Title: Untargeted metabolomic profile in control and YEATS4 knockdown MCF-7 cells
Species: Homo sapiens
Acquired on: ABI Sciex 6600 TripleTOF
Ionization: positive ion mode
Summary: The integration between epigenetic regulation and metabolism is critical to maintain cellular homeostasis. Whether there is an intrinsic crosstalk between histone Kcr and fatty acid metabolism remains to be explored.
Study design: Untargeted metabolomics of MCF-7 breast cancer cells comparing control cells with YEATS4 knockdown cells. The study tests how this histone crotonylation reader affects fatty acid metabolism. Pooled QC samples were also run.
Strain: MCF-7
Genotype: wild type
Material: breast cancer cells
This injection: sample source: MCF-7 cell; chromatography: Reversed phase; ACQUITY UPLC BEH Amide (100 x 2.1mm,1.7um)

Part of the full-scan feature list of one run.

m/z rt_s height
849.980 334 1.2e4
580.496 334 1.2e4
656.943 334 1.2e4
826.013 334 1.1e4
1113.043 334 1.1e4
814.039 334 1.1e4
568.514 334 1.1e4
920.009 334 1.1e4
951.009 334 1.0e4
743.001 334 1.0e4
879.000 334 1.0e4
773.032 334 9.6e3
626.064 334 9.4e3
621.501 334 9.4e3
791.935 334 9.3e3
931.987 334 9.0e3
704.986 334 9.0e3
1160.967 334 8.8e3
662.500 334 8.7e3
786.996 334 8.6e3
674.483 334 8.6e3
744.509 334 8.5e3
756.491 334 8.4e3
943.968 334 8.3e3
738.082 334 8.3e3
961.008 334 8.2e3
902.964 334 8.0e3
650.521 334 7.9e3
703.508 334 7.9e3
809.476 334 7.8e3
908.025 334 7.6e3
785.511 334 7.5e3
732.529 334 7.4e3
768.470 334 7.4e3
686.464 334 7.2e3
896.045 334 7.2e3
709.925 334 7.2e3
838.500 334 7.1e3
727.471 334 6.9e3
1195.049 334 6.8e3
1002.014 334 6.8e3
498.488 334 6.8e3
1066.979 334 6.6e3
867.520 334 6.6e3
1013.992 334 6.5e3
1025.974 334 6.5e3
984.971 334 6.3e3
820.092 334 6.1e3
790.078 334 6.1e3
1107.982 334 5.7e3
902.100 334 5.5e3
1171.090 334 5.5e3
920.506 334 5.4e3
891.482 334 5.3e3
872.086 334 4.8e3
1084.021 334 4.8e3
1119.968 334 4.7e3
978.055 334 4.6e3
1148.986 334 4.6e3
1033.013 334 4.5e3
825.006 334 4.4e3
534.430 334 4.2e3
952.987 334 4.1e3
353.017 334 3.9e3
284.984 334 3.9e3
961.513 334 3.9e3
1096.003 334 3.7e3
833.440 334 3.7e3
739.943 334 3.6e3
907.017 334 3.6e3
1002.514 334 3.6e3
706.965 334 3.3e3
997.454 334 3.3e3
509.012 334 3.3e3
481.450 334 3.2e3
1120.463 334 3.1e3
647.496 334 2.8e3
1172.950 334 2.8e3
751.432 334 2.8e3
524.483 334 2.7e3
493.427 334 2.5e3
697.946 335 1.4e4
574.936 335 1.4e4
810.956 335 1.3e4
615.943 335 1.2e4
996.953 335 1.2e4
391.009 335 1.2e4
820.960 335 1.1e4
974.972 335 1.0e4
492.929 335 1.0e4
1078.958 335 1.0e4
892.963 335 8.9e3
684.956 335 8.8e3
563.452 335 8.5e3
510.468 335 8.1e3
873.943 335 7.1e3
604.457 335 6.6e3
1056.979 335 6.3e3
766.963 335 6.2e3
1020.914 335 6.2e3
